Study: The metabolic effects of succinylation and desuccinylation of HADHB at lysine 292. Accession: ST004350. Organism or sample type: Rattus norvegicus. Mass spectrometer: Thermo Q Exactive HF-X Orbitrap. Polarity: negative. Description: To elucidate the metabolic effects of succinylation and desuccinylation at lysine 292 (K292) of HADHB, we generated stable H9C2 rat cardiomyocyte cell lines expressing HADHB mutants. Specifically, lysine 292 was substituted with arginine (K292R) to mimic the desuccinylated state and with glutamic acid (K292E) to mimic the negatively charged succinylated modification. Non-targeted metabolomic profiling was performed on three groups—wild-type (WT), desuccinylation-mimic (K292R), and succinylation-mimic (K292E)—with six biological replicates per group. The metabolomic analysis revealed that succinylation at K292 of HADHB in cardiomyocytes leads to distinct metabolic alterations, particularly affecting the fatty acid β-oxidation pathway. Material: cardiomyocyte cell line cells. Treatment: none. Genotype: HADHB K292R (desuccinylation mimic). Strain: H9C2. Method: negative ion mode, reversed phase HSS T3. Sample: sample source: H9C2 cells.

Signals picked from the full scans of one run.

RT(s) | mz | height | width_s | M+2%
11 | 89.023 | 5.1e7 | 7 | -
17 | 89.023 | 5.4e7 | 7 | -
25 | 87.008 | 1.5e7 | 11 | -
26 | 89.023 | 5.4e7 | 11 | -
28 | 88.039 | 6.6e6 | 37 | -
35 | 201.024 | 1.9e7 | 5 | 13
38 | 447.035 | 6.6e6 | 4 | -
39 | 387.027 | 2.6e8 | 4 | 3
39 | 469.026 | 1.8e8 | 4 | 4
39 | 551.034 | 1.3e8 | 4 | -
39 | 633.036 | 1.0e8 | 4 | 6
39 | 715.035 | 8.3e7 | 4 | 5
39 | 797.043 | 4.5e7 | 4 | 6
39 | 879.038 | 2.7e7 | 4 | -
39 | 649.011 | 1.1e7 | 3 | -
39 | 567.002 | 1.0e7 | 4 | -
39 | 731.011 | 8.6e6 | 4 | -
39 | 485.000 | 8.4e6 | 4 | -
39 | 813.017 | 6.4e6 | 3 | -
40 | 141.015 | 1.1e9 | 4 | 1
40 | 305.022 | 3.1e8 | 4 | 2
40 | 223.019 | 2.3e8 | 4 | 1
40 | 320.996 | 8.8e6 | 4 | -
40 | 127.000 | 7.4e6 | 4 | -
41 | 402.995 | 4.5e7 | 3 | -
41 | 364.960 | 4.2e7 | 4 | -
41 | 528.967 | 2.4e7 | 4 | -
41 | 200.945 | 1.3e7 | 3 | -
41 | 353.005 | 1.2e7 | 4 | -
41 | 96.969 | 2.1e9 | 3 | -
41 | 78.958 | 3.6e8 | 2 | -
41 | 178.972 | 2.5e8 | 3 | -
41 | 216.928 | 1.6e8 | 2 | -
41 | 260.976 | 8.0e7 | 4 | -
41 | 282.958 | 6.9e7 | 4 | -
41 | 198.917 | 2.6e7 | 2 | -
41 | 260.893 | 2.0e7 | 3 | -
41 | 156.990 | 1.7e7 | 4 | -
42 | 236.931 | 3.0e7 | 2 | -
42 | 274.888 | 2.2e7 | 2 | -
42 | 198.975 | 1.4e7 | 2 | -
42 | 280.978 | 1.1e7 | 2 | -
42 | 238.928 | 1.1e7 | 2 | -
43 | 116.971 | 1.5e8 | 4 | -
43 | 118.968 | 4.9e7 | 4 | -
43 | 352.780 | 2.7e7 | 9 | -
43 | 292.828 | 2.3e7 | 4 | -
43 | 236.866 | 2.2e7 | 3 | -
43 | 294.823 | 1.9e7 | 12 | -
43 | 350.783 | 1.9e7 | 10 | -
43 | 316.890 | 1.1e7 | 3 | -
43 | 314.892 | 1.1e7 | 3 | -
43 | 296.822 | 6.8e6 | 2 | -
43 | 472.740 | 6.5e6 | 3 | -
44 | 232.890 | 2.5e7 | 4 | -
44 | 468.696 | 1.5e7 | 13 | -
44 | 174.930 | 1.1e7 | 4 | -
44 | 176.927 | 7.5e6 | 4 | -
44 | 486.663 | 6.9e6 | 7 | -
44 | 236.884 | 6.4e6 | 4 | -
44 | 92.927 | 1.2e9 | 7 | -
44 | 94.924 | 7.7e8 | 6 | -
44 | 268.801 | 1.4e8 | 5 | -
44 | 150.885 | 1.4e8 | 6 | -
44 | 152.883 | 1.3e8 | 6 | -
44 | 96.921 | 1.2e8 | 7 | -
44 | 270.797 | 9.8e7 | 5 | -
44 | 266.804 | 9.7e7 | 5 | -
44 | 210.841 | 9.1e7 | 5 | -
44 | 208.844 | 6.6e7 | 5 | -
44 | 326.759 | 5.3e7 | 5 | -
44 | 212.839 | 4.4e7 | 5 | -
44 | 328.756 | 4.2e7 | 5 | -
44 | 292.844 | 3.7e7 | 4 | -
44 | 290.848 | 3.1e7 | 4 | -
44 | 272.795 | 3.0e7 | 5 | -
44 | 324.761 | 2.6e7 | 5 | -
44 | 284.775 | 2.5e7 | 5 | -
44 | 234.887 | 2.3e7 | 4 | -
44 | 350.805 | 1.9e7 | 4 | -
44 | 294.842 | 1.8e7 | 4 | -
44 | 110.898 | 1.6e7 | 7 | -
44 | 562.586 | 1.6e7 | 5 | -
44 | 282.777 | 1.4e7 | 4 | -
44 | 348.806 | 1.3e7 | 4 | -
44 | 342.733 | 1.2e7 | 4 | -
44 | 214.836 | 9.9e6 | 5 | -
44 | 352.803 | 9.4e6 | 4 | -
44 | 584.633 | 9.2e6 | 3 | -
44 | 344.730 | 8.7e6 | 5 | -
44 | 576.564 | 8.5e6 | 4 | -
44 | 528.654 | 7.6e6 | 13 | -
44 | 224.819 | 6.8e6 | 5 | -
44 | 458.651 | 6.7e6 | 5 | -
44 | 586.615 | 6.5e6 | 13 | -
44 | 794.424 | 6.3e6 | 4 | -
44 | 544.625 | 6.2e6 | 13 | -
45 | 154.880 | 4.4e7 | 6 | -
45 | 108.901 | 2.4e7 | 7 | -
45 | 444.673 | 1.7e7 | 6 | -
45 | 286.772 | 1.6e7 | 5 | -
45 | 226.815 | 1.1e7 | 5 | -
45 | 578.561 | 7.4e6 | 4 | -
45 | 460.646 | 6.7e6 | 5 | -
46 | 237.091 | 4.6e7 | 5 | -
46 | 295.049 | 4.3e7 | 4 | 29
46 | 384.716 | 1.9e7 | 7 | -
46 | 330.753 | 1.6e7 | 5 | -
46 | 560.593 | 1.5e7 | 6 | -
46 | 204.004 | 1.5e7 | 5 | -
46 | 558.595 | 1.3e7 | 5 | -
46 | 446.670 | 1.2e7 | 6 | -
46 | 388.713 | 1.1e7 | 6 | -
46 | 470.697 | 9.7e6 | 13 | -
46 | 564.583 | 7.0e6 | 4 | -
46 | 225.985 | 6.5e6 | 8 | -
47 | 215.032 | 1.3e8 | 4 | 31
47 | 146.045 | 9.1e7 | 4 | -
47 | 212.885 | 3.1e7 | 14 | -
47 | 270.845 | 3.0e7 | 13 | -
47 | 330.800 | 2.7e7 | 8 | -
47 | 272.842 | 2.7e7 | 13 | -
47 | 418.110 | 2.3e7 | 4 | 29
47 | 328.803 | 2.2e7 | 7 | -
47 | 388.757 | 2.1e7 | 7 | -
47 | 214.883 | 2.0e7 | 13 | -
47 | 386.715 | 1.8e7 | 6 | -
47 | 442.674 | 1.8e7 | 6 | -
47 | 502.632 | 1.6e7 | 7 | -
47 | 390.757 | 1.4e7 | 7 | -
47 | 332.798 | 1.4e7 | 7 | -
47 | 386.761 | 1.3e7 | 7 | -
47 | 504.628 | 1.3e7 | 5 | -
47 | 500.636 | 1.2e7 | 6 | -
47 | 92.931 | 1.0e7 | 9 | -
47 | 274.839 | 1.0e7 | 7 | -
47 | 130.061 | 8.3e6 | 2 | -
47 | 382.719 | 7.8e6 | 6 | -
47 | 102.055 | 6.8e6 | 4 | -
47 | 506.673 | 6.5e6 | 6 | -
47 | 446.717 | 6.2e6 | 10 | -
47 | 448.669 | 6.2e6 | 4 | -
47 | 128.034 | 1.2e8 | 4 | -
47 | 195.044 | 8.5e7 | 3 | 2
47 | 306.076 | 6.6e7 | 3 | 4
47 | 191.018 | 1.8e7 | 3 | -
47 | 94.989 | 1.1e7 | 17 | -
47 | 199.036 | 8.4e6 | 3 | -
47 | 139.984 | 7.1e6 | 3 | -
48 | 185.993 | 1.5e7 | 4 | -
48 | 328.059 | 1.5e7 | 3 | -
48 | 87.008 | 1.5e7 | 6 | -
48 | 386.015 | 7.7e6 | 3 | -
48 | 526.655 | 7.6e6 | 10 | -
49 | 292.844 | 2.2e7 | 8 | -
49 | 116.070 | 1.6e7 | 5 | -
49 | 116.971 | 1.0e8 | 7 | -
49 | 118.968 | 3.8e7 | 7 | -
49 | 290.847 | 1.9e7 | 7 | -
49 | 232.890 | 1.7e7 | 7 | -
49 | 234.887 | 1.5e7 | 8 | -
49 | 130.086 | 1.1e7 | 5 | -
49 | 314.892 | 9.0e6 | 6 | -
49 | 316.890 | 8.4e6 | 7 | -
49 | 114.055 | 8.3e6 | 7 | -
49 | 256.935 | 8.1e6 | 4 | -
49 | 198.975 | 6.3e6 | 6 | -
50 | 141.016 | 5.8e7 | 5 | -
50 | 146.982 | 2.3e7 | 5 | -
50 | 178.972 | 1.5e7 | 10 | -
50 | 119.034 | 1.4e7 | 11 | -
50 | 148.979 | 8.1e6 | 5 | -
51 | 89.023 | 2.1e8 | 6 | 1
53 | 78.958 | 5.9e7 | 10 | -
53 | 412.736 | 8.9e6 | 14 | -
57 | 237.091 | 1.1e8 | 4 | 3
57 | 295.049 | 3.1e7 | 5 | 35
57 | 88.039 | 1.5e7 | 5 | -
57 | 402.994 | 1.2e7 | 4 | -
57 | 505.988 | 9.1e6 | 5 | -
57 | 104.034 | 7.1e6 | 5 | -
57 | 240.976 | 7.0e6 | 5 | -
58 | 215.032 | 1.5e8 | 5 | 33
58 | 124.006 | 8.8e7 | 5 | -
58 | 160.841 | 5.1e7 | 4 | -
58 | 162.838 | 5.0e7 | 4 | -
58 | 118.050 | 3.4e7 | 5 | -
58 | 145.061 | 2.6e7 | 4 | -
58 | 164.835 | 1.6e7 | 4 | -
58 | 181.965 | 1.3e7 | 5 | -
58 | 335.068 | 1.1e7 | 4 | -
58 | 168.042 | 1.0e7 | 4 | -
58 | 277.033 | 6.9e6 | 5 | -
58 | 139.983 | 6.3e6 | 6 | -
59 | 146.045 | 1.5e8 | 5 | -
59 | 132.029 | 3.4e7 | 5 | -
59 | 418.110 | 1.2e7 | 7 | 40
59 | 357.048 | 1.1e7 | 4 | -
59 | 243.966 | 1.1e7 | 3 | -
59 | 102.055 | 9.8e6 | 5 | -
